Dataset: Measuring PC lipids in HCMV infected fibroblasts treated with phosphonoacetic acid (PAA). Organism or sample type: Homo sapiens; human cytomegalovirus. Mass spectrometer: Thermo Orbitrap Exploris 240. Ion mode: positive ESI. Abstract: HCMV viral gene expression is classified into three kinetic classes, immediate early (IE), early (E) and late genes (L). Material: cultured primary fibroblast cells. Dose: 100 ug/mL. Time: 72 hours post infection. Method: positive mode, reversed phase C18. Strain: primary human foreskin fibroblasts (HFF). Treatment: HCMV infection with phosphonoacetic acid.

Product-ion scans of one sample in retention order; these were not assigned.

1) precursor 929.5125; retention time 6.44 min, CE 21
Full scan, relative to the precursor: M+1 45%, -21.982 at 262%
Large: [286.9901 929.5118]
Small: [268.9797 305.0009 463.2201 485.2027 625.2715 767.4568 793.4958]

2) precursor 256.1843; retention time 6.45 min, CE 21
Large: [256.1842]
Medium: [194.0094]
Small: [88.0757]

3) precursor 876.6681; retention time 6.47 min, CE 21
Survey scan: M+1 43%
Large: [102.1276 339.2892 876.6685]
Medium: [819.5131]
Small: [203.0849]

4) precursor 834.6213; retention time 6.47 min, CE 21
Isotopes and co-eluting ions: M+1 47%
Large: [339.2892 834.6199]
Medium: [184.0732 283.0187]
Small: [340.2924 355.0684 356.0698 357.0691 552.5065 575.5016 639.4520 698.5299]

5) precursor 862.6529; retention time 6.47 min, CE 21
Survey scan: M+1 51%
Large: [339.2890 862.6519]
Medium: [184.0734 264.2685 520.5078 601.5180 602.5215 844.6139]
Small: [202.0665 230.2051 278.9186 289.9589 502.4978 538.5167 603.5300]

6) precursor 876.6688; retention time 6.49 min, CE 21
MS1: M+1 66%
Large: [102.1276 339.2893]
Medium: [103.1309 340.2926 601.5182 819.5128 820.5147]
Small: [184.0731 237.7526 310.6700 664.4641 687.8804 723.5424 820.2629]

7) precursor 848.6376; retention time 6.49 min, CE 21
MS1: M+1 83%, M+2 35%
Large: [339.2894 848.6388]
Medium: [184.0737 589.5190]
Small: [102.1278 117.9587 259.9247 280.8473 393.4374 546.6868 712.3532 712.4965 729.1017 812.1733]

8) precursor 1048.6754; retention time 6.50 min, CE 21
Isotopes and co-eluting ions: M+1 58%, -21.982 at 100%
Large: [1048.6752]
Small: [886.6224]

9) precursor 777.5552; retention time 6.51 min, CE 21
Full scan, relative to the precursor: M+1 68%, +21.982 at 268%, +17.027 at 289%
Large: [184.0732 339.2892 340.2931 341.2956]
Medium: [173.8132 185.0771 207.9009 318.6873 324.7130 327.6907 349.3347 625.0086 691.4266]

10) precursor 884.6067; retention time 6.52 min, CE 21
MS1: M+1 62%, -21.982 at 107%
Large: [884.6068]
Small: [283.0192]

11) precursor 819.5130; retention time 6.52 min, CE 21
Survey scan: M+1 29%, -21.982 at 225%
Large: [819.5113]
Medium: [463.2194]
Small: [184.0730 203.0852 481.2300]

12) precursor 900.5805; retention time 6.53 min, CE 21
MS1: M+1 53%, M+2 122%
Large: [900.5807]
Small: [102.1277 184.0729 275.2269]

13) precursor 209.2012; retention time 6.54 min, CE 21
Large: [209.2011]
Medium: [149.0233]
Small: [167.0342]

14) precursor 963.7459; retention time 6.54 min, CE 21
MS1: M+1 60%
Large: [102.1276 264.2684 520.5082 844.6136 862.6243]
Medium: [181.9020 191.9005 246.9634 261.7580 282.2783 287.3287 420.6589 444.1759 502.4983 538.5176 634.6999 645.1137 845.6130 905.5101]

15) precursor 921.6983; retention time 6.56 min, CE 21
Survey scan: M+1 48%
Large: [264.2688 283.0193 520.5093 844.6140 862.6227]
Medium: [126.8670 146.9817 147.8523 209.1116 299.0908 302.9643 408.9855 490.4977 602.5212 700.4857 727.5042 728.5076 826.8777]

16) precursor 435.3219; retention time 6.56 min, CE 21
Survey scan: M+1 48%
Large: [194.0706 245.0058 378.9744 435.3232]
Medium: [289.9582]

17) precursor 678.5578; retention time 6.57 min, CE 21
Large: [184.0732]

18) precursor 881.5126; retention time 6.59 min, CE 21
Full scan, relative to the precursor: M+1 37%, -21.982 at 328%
Large: [881.5125]
Medium: [286.9902]
Small: [268.9800 305.0005 437.2043 463.2191 599.2553 625.2742 719.4599]

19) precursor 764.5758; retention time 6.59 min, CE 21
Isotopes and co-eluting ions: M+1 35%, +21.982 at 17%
Large: [102.1277 184.0734 764.5842]
Small: [86.0964 195.9787 200.2303 200.2424 301.8339 365.6674 379.2216 415.8863 471.8714 609.7089 686.7758]

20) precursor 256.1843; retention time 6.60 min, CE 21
Large: [256.1841]
Medium: [194.0091]
Small: [88.0757]

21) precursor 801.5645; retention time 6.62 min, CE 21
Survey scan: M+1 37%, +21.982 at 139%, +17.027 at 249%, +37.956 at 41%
Large: [184.0733 339.2894 365.3049]
Medium: [86.0963 203.0862 618.4564]
Small: [265.7074 376.8834]

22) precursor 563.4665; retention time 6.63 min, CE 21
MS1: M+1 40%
Large: [209.1171 237.1120 563.4621]
Medium: [293.1747 507.4035]
Small: [65.0263 94.1000 167.1087 219.1010 226.1606]

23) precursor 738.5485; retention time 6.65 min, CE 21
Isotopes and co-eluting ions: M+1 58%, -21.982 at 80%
Large: [738.5502]
Small: [86.0965 146.9821 184.0735 555.4389 597.4830 679.4330]

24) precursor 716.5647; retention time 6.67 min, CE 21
Large: [184.0732]
Small: [86.0964 264.2686 518.4937 536.5021 698.5547]

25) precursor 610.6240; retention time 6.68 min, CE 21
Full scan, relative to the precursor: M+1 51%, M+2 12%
Large: [74.0965 299.3059 537.5352 610.6246]
Medium: [281.2953 282.2790 355.0699]
Small: [73.0468 221.0851 239.0952 299.0613 356.0716 538.5380]

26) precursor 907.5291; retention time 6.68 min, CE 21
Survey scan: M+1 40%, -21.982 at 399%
Large: [907.5283]
Medium: [286.9904]
Small: [305.0004 463.2203 603.2900 625.2726 745.4738]

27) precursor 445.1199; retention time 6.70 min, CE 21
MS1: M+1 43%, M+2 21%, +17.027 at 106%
Large: [73.0468 342.0181 359.0284 360.0289 430.0894]
Medium: [91.0573 149.0448 167.0554 341.0177 361.0259]
Small: [74.0463 74.0502 150.0446 168.0551 223.0636 224.0639 225.0434 226.0435 324.9869 325.9860 343.0156 429.0894 431.0874]

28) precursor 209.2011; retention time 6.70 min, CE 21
Large: [209.2011]
Medium: [149.0233]
Small: [167.0343]

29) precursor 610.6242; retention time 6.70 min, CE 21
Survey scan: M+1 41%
Large: [74.0964 538.5384]
Medium: [239.0946 281.2953 282.2783 282.2979 283.2816 296.1137 299.3060 300.3093 326.3542 355.0695 356.0705 357.0658 537.5351]
Small: [142.8614 166.8125 166.8237 191.1876 224.1132 261.2857 267.8368 296.7221 351.2356 354.1823 575.1852 606.6438]

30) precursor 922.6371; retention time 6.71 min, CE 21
Large: [603.5341 922.6384]
Medium: [203.0858 302.9646 339.2889 604.5349]
Small: [265.2513 283.0185]
